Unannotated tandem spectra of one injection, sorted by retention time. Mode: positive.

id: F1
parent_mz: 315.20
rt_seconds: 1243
ions:
  203.135: 4
  211.137: 4
  213.181: 4
  231.198: 4
  241.076: 16
  251.279: 12
  255.045: 13
  256.148: 5
  257.248: 9
  259.144: 4
  261.281: 3
  269.051: 38
  271.002: 5
  273.098: 10
  279.150: 15
  283.129: 5
  287.047: 13
  297.129: 100

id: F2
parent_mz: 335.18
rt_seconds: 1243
ions:
  151.043: 2
  176.976: 3
  205.122: 3
  207.090: 4
  259.098: 3
  271.287: 10
  273.271: 4
  275.234: 8
  276.093: 3
  289.179: 10
  291.008: 3
  293.151: 3
  299.143: 16
  302.945: 5
  307.118: 6
  316.128: 4
  317.129: 100
  318.170: 6

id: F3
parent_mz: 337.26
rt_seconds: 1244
ions:
  191.165: 4
  197.197: 4
  209.188: 4
  221.117: 3
  255.119: 3
  263.165: 4
  272.934: 4
  275.291: 9
  277.017: 5
  291.077: 13
  292.282: 4
  293.057: 7
  301.075: 27
  305.159: 7
  307.157: 4
  309.207: 7
  319.117: 100
  320.051: 6

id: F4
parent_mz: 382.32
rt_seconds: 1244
ions:
  174.945: 39
  254.129: 5
  254.901: 12
  286.827: 6
  303.244: 5
  319.117: 21
  322.325: 11
  325.977: 7
  336.289: 23
  337.017: 18
  338.101: 13
  340.137: 13
  346.266: 6
  347.218: 13
  362.806: 8
  364.063: 100
  365.000: 34
  373.730: 8

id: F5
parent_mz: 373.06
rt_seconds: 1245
ions:
  191.073: 11
  205.157: 37
  217.084: 9
  219.058: 23
  231.120: 15
  245.005: 19
  254.140: 52
  273.083: 18
  291.118: 40
  292.144: 28
  327.138: 29
  328.176: 12
  329.070: 13
  337.166: 18
  341.156: 11
  345.226: 9
  354.225: 35
  355.079: 100

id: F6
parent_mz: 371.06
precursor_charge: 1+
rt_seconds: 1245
ions:
  191.042: 20
  204.047: 13
  205.173: 39
  207.150: 13
  216.977: 19
  218.141: 12
  219.087: 35
  231.085: 31
  244.030: 15
  245.108: 13
  246.073: 21
  273.049: 23
  291.174: 68
  292.052: 34
  325.213: 11
  339.132: 13
  352.167: 22
  353.086: 100

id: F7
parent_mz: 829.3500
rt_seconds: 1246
ions:
  367.107: 16
  381.134: 13
  467.087: 29
  471.270: 44
  485.168: 20
  553.222: 54
  557.213: 30
  571.328: 31
  639.264: 51
  643.180: 14
  657.240: 33
  701.319: 20
  725.249: 100
  729.361: 13
  743.200: 29
  775.452: 12
  811.006: 35
  811.537: 14

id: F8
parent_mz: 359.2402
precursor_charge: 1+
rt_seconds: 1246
ions:
  185.180: 12
  195.200: 8
  257.287: 6
  259.322: 5
  283.214: 5
  286.242: 5
  298.323: 7
  300.890: 9
  313.261: 7
  314.112: 14
  315.167: 15
  316.366: 11
  317.381: 5
  318.117: 7
  332.258: 9
  341.287: 9
  342.198: 100
  343.144: 6

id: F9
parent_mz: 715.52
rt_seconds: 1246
ions:
  349.115: 17
  527.516: 13
  549.575: 17
  569.023: 26
  570.507: 21
  571.977: 13
  587.089: 59
  587.954: 20
  634.112: 26
  635.292: 22
  646.730: 22
  656.198: 14
  657.243: 43
  671.332: 18
  672.215: 17
  679.194: 44
  680.279: 12
  696.959: 100

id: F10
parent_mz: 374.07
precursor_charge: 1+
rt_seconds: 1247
ions:
  204.999: 18
  206.089: 24
  219.094: 27
  220.153: 23
  231.104: 21
  232.178: 21
  234.215: 16
  247.214: 16
  254.240: 56
  291.136: 66
  292.133: 90
  293.185: 32
  313.121: 25
  328.198: 19
  329.127: 24
  337.369: 17
  355.118: 100
  356.142: 85

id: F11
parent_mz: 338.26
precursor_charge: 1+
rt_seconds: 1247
ions:
  198.243: 5
  217.268: 4
  220.925: 5
  237.177: 5
  266.051: 5
  268.003: 7
  278.291: 5
  279.198: 6
  282.197: 5
  292.116: 18
  292.986: 9
  296.167: 6
  302.176: 6
  310.038: 7
  311.144: 5
  320.085: 100
  321.155: 17
  322.328: 5

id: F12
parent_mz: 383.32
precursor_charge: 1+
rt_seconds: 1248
ions:
  176.042: 9
  255.022: 8
  267.147: 4
  268.982: 5
  275.232: 7
  293.261: 5
  299.328: 4
  323.250: 10
  329.199: 6
  337.127: 14
  338.056: 5
  339.087: 6
  341.079: 4
  347.284: 14
  351.101: 6
  355.265: 6
  365.068: 100
  366.222: 8

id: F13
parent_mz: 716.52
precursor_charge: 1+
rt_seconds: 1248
ions:
  379.418: 19
  466.230: 18
  509.232: 17
  570.326: 18
  588.859: 48
  589.435: 39
  619.931: 17
  635.444: 22
  654.302: 33
  670.699: 100
  671.393: 42
  678.855: 32
  680.410: 60
  681.281: 29
  685.231: 21
  688.324: 17
  698.028: 69
  698.569: 25

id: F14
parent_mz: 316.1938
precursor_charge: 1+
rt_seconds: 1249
ions:
  186.024: 10
  215.051: 11
  232.035: 100
  270.055: 24
  298.049: 30

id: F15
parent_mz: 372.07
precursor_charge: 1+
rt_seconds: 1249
ions:
  204.129: 20
  205.007: 32
  206.116: 33
  218.048: 18
  219.103: 16
  220.093: 24
  231.080: 26
  232.112: 29
  246.040: 20
  291.151: 52
  292.118: 78
  293.227: 37
  326.104: 21
  327.226: 25
  335.114: 16
  339.129: 17
  353.175: 100
  354.057: 81

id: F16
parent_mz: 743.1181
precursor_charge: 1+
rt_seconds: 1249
ions:
  358.086: 18
  383.374: 15
  435.311: 18
  443.335: 12
  455.363: 12
  457.315: 13
  488.653: 25
  539.306: 12
  615.568: 17
  639.503: 22
  661.370: 39
  662.160: 28
  663.221: 100
  674.384: 11
  705.544: 13
  706.971: 18
  724.185: 32
  724.979: 67

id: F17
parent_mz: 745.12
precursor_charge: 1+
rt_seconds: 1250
ions:
  345.103: 19
  355.095: 20
  368.448: 17
  401.181: 18
  419.195: 23
  425.246: 24
  437.303: 17
  459.271: 22
  539.114: 37
  645.232: 23
  656.299: 27
  663.029: 54
  664.183: 24
  665.414: 39
  701.310: 25
  709.110: 45
  726.168: 72
  727.005: 100

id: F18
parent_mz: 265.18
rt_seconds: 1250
ions:
  134.927: 15
  148.951: 28
  151.099: 4
  167.044: 5
  184.999: 14
  191.042: 13
  201.070: 4
  205.028: 15
  206.172: 4
  209.126: 23
  219.035: 15
  221.226: 5
  223.006: 11
  229.069: 9
  236.967: 10
  247.059: 100
  248.075: 7
  250.214: 5

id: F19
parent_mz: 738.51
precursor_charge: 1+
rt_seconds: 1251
ions:
  304.271: 39
  439.249: 30
  443.885: 34
  479.347: 20
  505.549: 42
  506.507: 21
  539.157: 19
  593.192: 19
  611.188: 56
  675.287: 40
  677.711: 31
  680.475: 51
  692.129: 27
  695.292: 18
  703.277: 18
  720.153: 100
  720.815: 41
  721.525: 40

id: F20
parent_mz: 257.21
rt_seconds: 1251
ions:
  173.015: 4
  185.023: 4
  192.967: 4
  197.212: 10
  198.141: 4
  203.045: 4
  211.111: 6
  213.057: 8
  214.090: 4
  215.223: 7
  216.106: 9
  221.199: 14
  225.132: 5
  229.190: 7
  230.086: 5
  239.133: 100
  240.070: 23
  242.123: 6

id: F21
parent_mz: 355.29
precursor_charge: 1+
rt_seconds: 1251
ions:
  103.032: 18
  104.026: 6
  174.934: 31
  175.972: 18
  255.150: 5
  291.182: 8
  294.249: 5
  297.144: 4
  299.146: 6
  309.081: 13
  311.186: 9
  313.098: 9
  314.066: 6
  319.100: 9
  323.149: 7
  327.256: 7
  337.121: 100
  338.049: 26

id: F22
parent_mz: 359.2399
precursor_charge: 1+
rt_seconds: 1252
ions:
  195.002: 5
  232.126: 6
  235.145: 7
  295.184: 5
  298.164: 9
  299.052: 13
  301.088: 6
  304.911: 6
  313.041: 24
  314.262: 6
  315.163: 7
  316.164: 7
  323.219: 21
  326.982: 7
  331.080: 6
  340.219: 13
  341.097: 100
  342.213: 19

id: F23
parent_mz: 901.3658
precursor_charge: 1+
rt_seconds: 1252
ions:
  281.158: 14
  299.043: 5
  367.079: 31
  453.216: 37
  471.301: 26
  534.468: 7
  539.257: 49
  557.255: 40
  625.354: 55
  643.216: 60
  711.241: 43
  729.260: 48
  755.037: 6
  785.551: 6
  797.312: 100
  815.362: 67
  857.528: 9
  883.090: 5

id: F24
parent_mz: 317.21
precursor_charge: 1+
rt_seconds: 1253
ions:
  187.100: 4
  189.106: 6
  216.066: 5
  232.064: 20
  233.070: 70
  239.051: 4
  243.248: 3
  253.004: 6
  257.102: 8
  261.058: 5
  271.074: 34
  273.022: 9
  275.194: 4
  281.126: 8
  285.034: 4
  289.034: 9
  299.034: 100
  300.229: 4

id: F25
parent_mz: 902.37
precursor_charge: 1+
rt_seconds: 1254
ions:
  367.167: 34
  453.210: 56
  471.263: 49
  539.189: 100
  540.246: 23
  557.284: 73
  625.212: 89
  626.266: 32
  643.243: 94
  644.365: 30
  711.326: 98
  712.428: 22
  729.229: 50
  730.481: 17
  797.289: 75
  798.295: 34
  815.268: 73
  816.194: 29

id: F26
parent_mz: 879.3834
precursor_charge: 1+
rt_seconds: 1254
ions:
  344.703: 40
  345.308: 46
  389.184: 45
  427.133: 17
  449.229: 100
  498.915: 18
  516.751: 22
  564.100: 22
  603.069: 39
  617.059: 42
  751.318: 32
  774.587: 47
  792.754: 24
  817.733: 39
  819.665: 46
  833.681: 43
  843.242: 96
  861.404: 63

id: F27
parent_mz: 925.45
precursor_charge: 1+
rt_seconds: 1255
ions:
  326.788: 63
  345.031: 100
  362.989: 32
  412.396: 46
  412.967: 25
  430.953: 71
  449.020: 42
  450.056: 20
  498.518: 43
  516.919: 67
  534.922: 53
  585.095: 22
  603.012: 96
  621.031: 21
  689.205: 27
  707.049: 32
  793.191: 19
  907.436: 21

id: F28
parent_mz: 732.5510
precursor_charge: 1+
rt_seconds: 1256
ions:
  291.020: 8
  506.601: 9
  581.950: 12
  586.978: 12
  605.273: 18
  606.327: 14
  651.103: 10
  654.326: 10
  671.164: 16
  675.796: 12
  677.379: 10
  689.243: 30
  697.211: 57
  698.117: 10
  704.386: 15
  711.112: 13
  715.186: 100
  716.130: 65

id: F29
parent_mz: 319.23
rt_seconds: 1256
ions:
  175.086: 3
  191.062: 4
  223.137: 3
  229.240: 3
  233.244: 3
  235.206: 3
  236.972: 3
  245.262: 4
  255.266: 6
  259.145: 9
  261.115: 6
  265.173: 3
  273.099: 17
  283.165: 12
  287.000: 3
  291.196: 3
  301.136: 100
  302.167: 4

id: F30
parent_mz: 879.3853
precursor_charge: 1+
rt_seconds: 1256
ions:
  280.093: 37
  297.160: 35
  489.430: 72
  516.968: 69
  528.221: 53
  535.315: 46
  535.905: 100
  548.780: 33
  658.285: 32
  703.542: 38
  708.404: 33
  735.343: 44
  752.451: 77
  789.906: 41
  812.307: 42
  817.341: 49
  835.083: 43
  862.139: 93

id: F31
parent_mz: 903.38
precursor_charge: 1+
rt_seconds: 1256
ions:
  367.222: 25
  471.315: 26
  472.321: 37
  539.268: 49
  540.083: 97
  557.287: 29
  558.352: 42
  625.339: 41
  626.187: 100
  627.321: 22
  644.295: 53
  645.380: 24
  712.297: 69
  729.141: 21
  730.275: 68
  798.279: 87
  816.277: 62
  817.385: 36

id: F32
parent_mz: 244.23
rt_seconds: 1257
ions:
  184.033: 2
  198.211: 3
  201.944: 3
  215.923: 2
  226.016: 21
  227.146: 100

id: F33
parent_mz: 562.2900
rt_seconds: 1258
ions:
  344.927: 24
  430.995: 19
  475.287: 14
  480.983: 16
  482.488: 10
  499.039: 10
  500.556: 13
  508.409: 17
  512.179: 12
  515.967: 19
  516.953: 61
  525.321: 24
  526.112: 23
  527.270: 13
  543.149: 64
  544.139: 100
  545.077: 44
  545.579: 14

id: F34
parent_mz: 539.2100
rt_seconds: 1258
ions:
  195.078: 12
  281.046: 32
  325.143: 5
  367.126: 88
  411.224: 11
  412.047: 7
  453.205: 80
  454.289: 8
  475.189: 11
  477.236: 14
  481.182: 6
  493.217: 12
  494.918: 9
  495.913: 10
  503.240: 18
  520.168: 13
  521.137: 100
  522.124: 6

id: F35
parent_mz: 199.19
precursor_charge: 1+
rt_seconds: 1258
ions:
  69.910: 11
  71.890: 13
  80.963: 17
  83.082: 14
  84.012: 17
  96.050: 10
  97.041: 19
  98.134: 15
  110.946: 12
  111.876: 13
  122.118: 13
  142.984: 26
  157.057: 46
  157.963: 9
  164.070: 10
  171.126: 38
  180.984: 100
  182.074: 24

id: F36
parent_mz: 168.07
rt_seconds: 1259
ions:
  98.070: 11
  107.939: 12
  108.853: 7
  123.970: 16
  124.956: 5
  125.909: 100
  127.122: 5
  137.917: 21
  140.008: 18
  150.023: 31
  151.081: 15

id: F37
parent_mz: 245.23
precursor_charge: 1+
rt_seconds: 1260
ions:
  114.033: 2
  125.127: 3
  133.125: 2
  168.091: 3
  171.084: 4
  185.006: 5
  186.056: 3
  189.103: 8
  199.142: 11
  200.118: 4
  202.183: 3
  203.195: 8
  215.176: 3
  217.123: 16
  227.041: 57
  228.175: 100
  230.029: 4
  231.091: 3

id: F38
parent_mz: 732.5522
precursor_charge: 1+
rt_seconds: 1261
ions:
  233.225: 25
  348.830: 9
  425.286: 11
  635.186: 15
  639.146: 13
  640.923: 10
  669.243: 25
  678.222: 9
  682.308: 15
  688.247: 17
  689.196: 16
  696.699: 11
  700.470: 15
  703.177: 10
  714.124: 62
  714.948: 100
  715.467: 25
  724.631: 14

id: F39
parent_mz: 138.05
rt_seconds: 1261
ions:
  82.075: 3
  95.937: 100
  97.009: 37
  109.998: 23
  111.085: 5
  120.029: 31
  120.902: 15
  122.896: 5

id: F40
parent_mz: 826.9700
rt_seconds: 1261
ions:
  346.153: 11
  450.979: 10
  499.721: 10
  699.303: 42
  703.710: 18
  720.921: 11
  723.471: 40
  724.564: 13
  737.606: 12
  762.305: 13
  790.208: 12
  791.345: 88
  799.063: 9
  808.138: 65
  808.653: 12
  809.347: 100
  810.021: 16
  817.510: 12

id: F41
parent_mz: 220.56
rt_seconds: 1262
ions:
  134.923: 6
  150.161: 7
  161.016: 10
  162.939: 8
  164.051: 9
  173.992: 9
  175.043: 15
  176.117: 9
  177.057: 19
  177.987: 38
  179.083: 26
  192.061: 13
  193.069: 33
  202.041: 100
  203.034: 100
  204.047: 27
  205.065: 12
  206.171: 7

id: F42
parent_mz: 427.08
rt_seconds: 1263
ions:
  189.144: 4
  271.320: 5
  281.162: 3
  299.200: 5
  300.214: 4
  328.998: 4
  343.148: 3
  355.243: 5
  363.227: 5
  366.975: 4
  380.094: 9
  381.184: 24
  382.310: 7
  383.159: 8
  391.251: 11
  395.140: 3
  408.219: 41
  409.061: 100

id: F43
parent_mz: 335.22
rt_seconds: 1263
ions:
  207.118: 4
  229.134: 4
  232.942: 4
  271.204: 4
  273.123: 5
  275.307: 7
  277.121: 4
  279.183: 8
  281.316: 3
  289.133: 21
  290.988: 7
  293.204: 6
  299.104: 20
  303.161: 8
  307.256: 5
  316.157: 3
  317.150: 100
  318.199: 7

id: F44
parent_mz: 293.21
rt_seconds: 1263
ions:
  183.195: 3
  195.190: 5
  215.122: 5
  219.180: 14
  220.133: 13
  229.223: 2
  233.096: 6
  235.228: 3
  239.261: 3
  247.044: 14
  248.078: 3
  249.139: 5
  251.173: 3
  257.045: 8
  261.174: 2
  265.047: 8
  275.116: 100
  276.143: 6

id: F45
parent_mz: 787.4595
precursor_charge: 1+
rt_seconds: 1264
ions:
  417.449: 14
  445.275: 8
  478.985: 8
  618.234: 12
  619.511: 9
  659.067: 13
  659.612: 21
  705.301: 9
  707.896: 12
  723.126: 9
  725.426: 12
  743.258: 8
  748.899: 12
  749.920: 9
  751.124: 23
  751.652: 28
  769.278: 100
  769.910: 13

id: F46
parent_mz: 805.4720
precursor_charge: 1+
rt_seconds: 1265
ions:
  359.280: 23
  405.225: 12
  489.390: 12
  565.200: 15
  567.721: 14
  678.110: 14
  707.098: 15
  717.070: 11
  733.341: 12
  737.380: 14
  746.366: 14
  747.214: 14
  759.173: 15
  759.674: 13
  767.488: 11
  768.913: 32
  769.979: 38
  787.020: 100

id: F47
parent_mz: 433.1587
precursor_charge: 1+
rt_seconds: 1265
ions:
  229.116: 8
  269.206: 22
  270.334: 23
  287.122: 31
  288.177: 14
  305.162: 11
  308.817: 12
  369.057: 9
  373.272: 7
  375.099: 7
  386.216: 7
  387.155: 13
  388.020: 11
  389.229: 7
  396.271: 7
  397.151: 34
  414.205: 19
  415.037: 100

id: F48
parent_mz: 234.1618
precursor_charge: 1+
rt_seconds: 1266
ions:
  80.947: 7
  83.042: 4
  95.012: 4
  96.897: 8
  100.037: 4
  106.925: 9
  108.975: 4
  110.922: 7
  113.957: 7
  120.951: 9
  122.999: 5
  124.966: 3
  127.937: 4
  135.116: 5
  163.144: 100
  181.060: 70
  198.110: 89
  216.021: 9

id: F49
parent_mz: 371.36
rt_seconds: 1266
ions:
  310.252: 100
  325.176: 2
  335.264: 3
  353.186: 12
  354.301: 25

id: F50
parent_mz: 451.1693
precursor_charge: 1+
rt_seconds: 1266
ions:
  309.252: 3
  323.243: 5
  348.150: 3
  361.317: 3
  369.062: 4
  377.273: 4
  387.265: 7
  389.105: 4
  393.218: 4
  397.020: 12
  405.177: 11
  413.384: 3
  414.334: 3
  415.027: 21
  423.347: 5
  432.216: 21
  433.073: 100
  434.027: 5

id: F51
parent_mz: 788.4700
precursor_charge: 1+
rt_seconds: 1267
ions:
  268.763: 11
  424.320: 12
  642.203: 12
  660.026: 36
  661.086: 29
  671.973: 16
  672.757: 11
  699.080: 16
  705.451: 12
  708.103: 12
  726.451: 14
  734.596: 13
  743.533: 12
  744.732: 23
  752.149: 24
  752.762: 23
  770.244: 100
  770.930: 20

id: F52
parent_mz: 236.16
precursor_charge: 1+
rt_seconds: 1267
ions:
  80.879: 7
  82.938: 4
  94.932: 4
  96.973: 6
  106.966: 9
  108.933: 5
  110.980: 7
  113.974: 5
  121.037: 7
  123.054: 5
  124.953: 4
  135.056: 5
  142.031: 5
  163.086: 100
  181.080: 65
  198.139: 96
  200.064: 4
  218.085: 7

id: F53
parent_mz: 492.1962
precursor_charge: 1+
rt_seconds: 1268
ions:
  182.986: 9
  364.082: 12
  393.211: 13
  428.378: 11
  429.185: 34
  429.980: 8
  446.380: 15
  447.187: 33
  448.528: 13
  450.456: 12
  451.194: 9
  456.240: 14
  456.892: 13
  459.975: 12
  473.305: 36
  474.066: 100
  475.109: 45
  483.005: 25

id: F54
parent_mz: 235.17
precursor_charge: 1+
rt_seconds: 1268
ions:
  81.947: 4
  97.013: 4
  98.000: 4
  107.071: 4
  107.993: 5
  111.019: 4
  114.095: 3
  115.002: 3
  123.087: 3
  163.152: 6
  164.097: 100
  175.093: 5
  179.039: 17
  182.120: 74
  188.988: 4
  199.181: 97
  207.024: 4
  216.954: 25

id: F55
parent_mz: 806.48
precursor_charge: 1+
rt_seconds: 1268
ions:
  277.083: 16
  290.284: 13
  306.232: 10
  483.915: 9
  542.366: 8
  660.320: 9
  661.105: 13
  706.402: 9
  716.487: 17
  743.094: 9
  744.280: 10
  759.995: 20
  762.169: 50
  770.193: 26
  770.800: 15
  776.244: 7
  788.209: 100
  789.113: 30

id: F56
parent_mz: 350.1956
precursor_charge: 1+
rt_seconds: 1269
ions:
  219.128: 5
  225.077: 4
  240.293: 3
  249.990: 4
  278.252: 11
  286.067: 4
  290.356: 4
  296.338: 5
  304.066: 18
  305.058: 6
  307.262: 9
  314.015: 13
  315.048: 8
  318.255: 7
  322.061: 4
  331.243: 18
  332.033: 100
  333.176: 27

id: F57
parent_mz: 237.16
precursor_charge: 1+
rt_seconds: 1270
ions:
  80.881: 5
  97.028: 5
  109.971: 4
  122.072: 5
  124.164: 4
  135.916: 4
  163.126: 6
  164.100: 100
  177.082: 4
  181.147: 5
  182.011: 69
  191.114: 10
  195.033: 6
  199.132: 79
  201.100: 5
  209.036: 6
  219.116: 38
  220.166: 4

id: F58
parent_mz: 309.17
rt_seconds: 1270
ions:
  175.142: 3
  183.028: 3
  207.038: 3
  231.127: 4
  249.047: 5
  251.207: 4
  252.991: 8
  263.025: 18
  264.134: 5
  265.189: 3
  267.222: 7
  271.088: 3
  273.055: 17
  277.016: 11
  281.148: 9
  290.155: 14
  291.081: 100
  292.104: 14

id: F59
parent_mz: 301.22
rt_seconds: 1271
ions:
  172.963: 4
  189.114: 4
  199.184: 6
  203.100: 5
  213.038: 4
  219.140: 4
  227.113: 10
  241.162: 17
  243.050: 6
  245.148: 5
  255.225: 28
  257.118: 5
  258.042: 4
  259.161: 9
  265.226: 11
  273.038: 6
  283.079: 100
  284.148: 10

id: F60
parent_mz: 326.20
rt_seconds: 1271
ions:
  152.974: 14
  164.973: 34
  176.973: 21
  179.048: 21
  207.109: 100
  222.980: 11
  225.159: 28
  268.170: 16
  270.280: 19
  280.070: 26
  282.997: 12
  284.159: 16
  285.089: 9
  290.146: 25
  294.033: 9
  295.288: 10
  308.168: 98
  309.089: 39

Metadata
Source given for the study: Coral reef sea water
Mass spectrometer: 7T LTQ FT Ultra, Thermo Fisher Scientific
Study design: Dissolved organic matter in reef seawater was profiled to test how sponge metabolism changes its composition. Seawater entering (inhalant) and exiting (exhalent) two Caribbean sponge species was compared with off reef seawater.
Treatment: off reef seawater
Setting: near-shore hard bottom reef
Material: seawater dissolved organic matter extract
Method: reverse phase LC, positive ESI, FT-ICR
Data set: MetaboLights MTBLS281 - GNPS Sponge exhalent seawater contains a unique chemical profile of dissolved organic matter
MassIVE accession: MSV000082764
